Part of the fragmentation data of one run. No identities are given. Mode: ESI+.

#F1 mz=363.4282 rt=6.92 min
#Peak m/z | rel. int.
107.086 | 42
127.998 | 48
146.970 | 46
147.115 | 41
175.097 | 40
177.112 | 58
195.122 | 100
221.944 | 64
281.249 | 52
297.175 | 41
307.189 | 29
328.194 | 27
332.074 | 16
361.108 | 46
361.150 | 24
361.235 | 52
361.290 | 30
361.354 | 42

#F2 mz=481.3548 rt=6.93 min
#Peak m/z | rel. int.
192.147 | 37
203.816 | 32
211.148 | 30
222.024 | 31
253.108 | 30
310.265 | 29
313.178 | 30
376.211 | 37
387.256 | 36
399.308 | 73
400.298 | 29
414.136 | 29
415.084 | 37
419.217 | 29
423.324 | 100
430.848 | 38
436.201 | 36
437.207 | 32

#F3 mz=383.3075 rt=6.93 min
#Peak m/z | rel. int.
111.025 | 83
125.150 | 80
127.155 | 78
149.135 | 73
219.122 | 93
239.244 | 69
295.127 | 75
310.683 | 73
315.005 | 75
323.306 | 71
324.319 | 78
325.190 | 68
327.257 | 100
336.322 | 68
337.118 | 73
343.185 | 76
361.233 | 69
381.319 | 85

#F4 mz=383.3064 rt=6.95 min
#Peak m/z | rel. int.
95.007 | 79
115.034 | 74
134.999 | 70
145.097 | 100
184.007 | 89
223.128 | 68
255.106 | 67
260.760 | 74
264.857 | 77
271.160 | 70
300.304 | 70
323.261 | 77
335.184 | 75
338.230 | 67
340.224 | 74
351.264 | 100
368.370 | 68
380.732 | 88

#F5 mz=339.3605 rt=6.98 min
#Peak m/z | rel. int.
105.006 | 66
112.026 | 100
125.097 | 58
161.831 | 45
163.069 | 66
169.116 | 51
193.114 | 78
196.879 | 57
223.042 | 51
230.126 | 70
277.217 | 50
293.211 | 76
294.204 | 58
306.289 | 62
306.697 | 62
319.154 | 45
337.101 | 71
337.198 | 57

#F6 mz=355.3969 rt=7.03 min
#Peak m/z | rel. int.
97.047 | 55
137.134 | 63
144.061 | 63
155.143 | 71
176.989 | 59
194.005 | 61
263.243 | 53
285.172 | 60
292.834 | 60
295.092 | 75
299.274 | 56
306.975 | 67
326.343 | 56
331.297 | 100
332.791 | 63
337.269 | 87
353.267 | 52
353.348 | 59

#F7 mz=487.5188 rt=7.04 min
#Peak m/z | rel. int.
135.005 | 95
155.103 | 61
178.095 | 60
191.067 | 68
215.146 | 81
321.180 | 86
341.211 | 61
345.263 | 100
423.015 | 60
425.199 | 77
430.100 | 65
434.382 | 72
437.785 | 70
453.297 | 63
458.314 | 70
467.485 | 75
485.377 | 63
485.791 | 88

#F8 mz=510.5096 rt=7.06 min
#Peak m/z | rel. int.
140.069 | 19
163.107 | 18
164.134 | 19
190.093 | 21
196.771 | 20
233.155 | 29
253.134 | 19
311.293 | 100
312.298 | 31
341.315 | 18
369.215 | 17
378.221 | 23
384.208 | 17
420.176 | 20
430.394 | 21
471.219 | 21
507.371 | 21
508.365 | 22

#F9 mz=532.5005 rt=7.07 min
#Peak m/z | rel. int.
133.986 | 61
161.068 | 100
174.027 | 59
243.120 | 63
291.202 | 58
293.145 | 83
311.129 | 66
311.259 | 62
341.246 | 68
349.188 | 62
398.375 | 62
418.925 | 69
453.735 | 76
472.677 | 68
495.327 | 59
529.644 | 70
529.928 | 65
530.891 | 59

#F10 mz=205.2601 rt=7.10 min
#Peak m/z | rel. int.
93.068 | 80
102.024 | 100
121.097 | 65
128.982 | 52
139.002 | 72
148.075 | 78
152.960 | 77
163.143 | 28
193.079 | 87
203.158 | 63

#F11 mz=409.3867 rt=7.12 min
#Peak m/z | rel. int.
114.840 | 82
164.907 | 89
234.238 | 85
239.143 | 68
279.156 | 69
284.108 | 65
321.210 | 67
325.267 | 100
329.082 | 72
347.064 | 65
371.199 | 68
375.375 | 82
379.341 | 60
386.690 | 60
387.214 | 72
407.173 | 60
407.236 | 81
407.288 | 76

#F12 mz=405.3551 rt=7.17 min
#Peak m/z | rel. int.
98.984 | 5
122.056 | 8
163.073 | 14
227.089 | 12
241.151 | 12
262.303 | 15
275.812 | 7
297.156 | 15
307.171 | 17
325.271 | 100
326.272 | 19
339.166 | 10
377.345 | 6
388.281 | 10
391.298 | 10
403.101 | 11
403.287 | 9
403.377 | 6

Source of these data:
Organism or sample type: Homo sapiens
Mass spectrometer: maXis
Preparation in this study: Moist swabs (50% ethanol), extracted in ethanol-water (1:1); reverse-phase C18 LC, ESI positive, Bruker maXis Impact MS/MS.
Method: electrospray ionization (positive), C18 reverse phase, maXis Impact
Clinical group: healthy
Extract: ethanol-water (1:1)
Material: skin swab
Dataset: 3D molecular analysis of skin surface -man -Woman. MS/MS Data
Accession: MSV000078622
